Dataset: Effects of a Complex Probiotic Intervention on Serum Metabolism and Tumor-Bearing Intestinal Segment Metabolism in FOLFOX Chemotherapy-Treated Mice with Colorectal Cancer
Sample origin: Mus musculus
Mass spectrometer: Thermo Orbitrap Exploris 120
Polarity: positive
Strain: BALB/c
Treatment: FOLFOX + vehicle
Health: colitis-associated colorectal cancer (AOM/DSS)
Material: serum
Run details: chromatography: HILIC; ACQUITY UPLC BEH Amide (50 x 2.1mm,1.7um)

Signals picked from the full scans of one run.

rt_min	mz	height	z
2.98	262.038	6.5e5	-
2.98	130.098	5.6e5	-
2.98	232.004	5.0e5	-
2.98	446.136	3.9e5	-
2.98	234.085	3.5e5	-
2.98	200.023	3.0e5	-
2.98	196.023	2.9e5	-
2.98	356.147	2.7e5	-
2.98	88.039	2.5e5	-
2.98	185.960	1.5e5	-
2.98	142.086	1.5e5	-
2.98	73.078	1.3e5	-
2.98	420.091	1.1e5	-
2.98	80.049	1.0e5	-
2.98	180.979	1.0e5	-
2.98	184.045	8.7e4	-
2.98	337.142	8.4e4	-
2.99	293.063	1.6e6	-
2.99	144.102	8.4e5	-
2.99	375.098	7.3e5	1
2.99	170.092	3.7e5	-
2.99	380.256	3.6e5	-
2.99	402.098	3.1e5	-
2.99	144.138	2.9e5	-
2.99	304.061	1.7e5	-
3.00	318.191	3.2e6	1
3.00	241.155	3.1e6	-
3.00	120.102	2.0e6	1
3.00	182.081	8.9e5	-
3.00	276.180	7.5e5	-
3.00	200.068	1.6e5	-
3.01	530.293	8.6e5	-
3.01	226.084	8.3e5	-
3.01	201.934	4.2e5	-
3.01	85.029	3.6e5	-
3.01	387.876	2.1e5	-
3.01	296.927	1.8e5	-
3.02	279.110	2.4e6	-
3.02	294.929	1.1e6	-
3.02	495.092	1.1e6	-
3.02	291.975	9.1e5	-
3.02	593.068	8.3e5	-
3.02	585.908	6.8e5	-
3.02	278.952	5.2e5	-
3.02	257.993	4.2e5	-
3.02	429.887	4.1e5	-
3.02	347.941	3.9e5	-
3.02	520.037	3.4e5	-
3.02	527.865	2.7e5	-
3.02	112.896	2.7e5	-
3.02	225.970	2.4e5	-
3.02	429.086	2.4e5	-
3.02	293.973	2.3e5	-
3.02	249.964	1.9e5	-
3.02	208.014	1.6e5	-
3.02	280.949	1.6e5	-
3.02	220.941	1.5e5	-
3.02	418.212	1.1e5	-
3.02	178.951	1.1e5	-
3.02	411.877	1.0e5	-
3.02	412.822	9.9e4	-
3.02	178.863	9.4e4	-
3.02	431.770	9.4e4	-
3.02	293.858	8.7e4	-
3.02	168.949	8.4e4	-
3.02	221.957	8.4e4	-
3.04	666.761	3.7e6	-
3.04	568.783	3.0e6	1
3.04	724.803	2.4e6	-
3.04	764.737	2.2e6	-
3.04	486.838	2.2e6	-
3.04	668.759	1.6e6	-
3.04	428.796	1.6e6	-
3.04	389.952	1.6e6	1
3.04	330.819	1.5e6	-
3.04	316.920	1.5e6	-
3.04	628.801	1.4e6	1
3.04	766.723	1.3e6	-
3.04	392.906	1.2e6	1
3.04	584.815	1.2e6	-
3.04	336.890	1.2e6	-
3.04	218.943	1.1e6	-
3.04	864.705	9.9e5	-
3.04	488.836	9.4e5	-
3.04	414.897	9.2e5	-
3.04	608.718	8.8e5	-
3.04	962.680	8.4e5	-
3.04	472.785	8.3e5	-
3.04	532.846	8.1e5	-
3.04	512.874	7.7e5	-
3.04	668.737	7.5e5	1
3.04	586.813	7.4e5	-
3.04	238.913	7.0e5	-
3.04	526.773	6.8e5	-
3.04	624.750	6.5e5	-
3.04	530.826	6.4e5	1
3.04	806.654	6.3e5	-
3.04	487.929	5.7e5	-
3.04	139.915	5.5e5	-
3.04	706.696	5.4e5	-
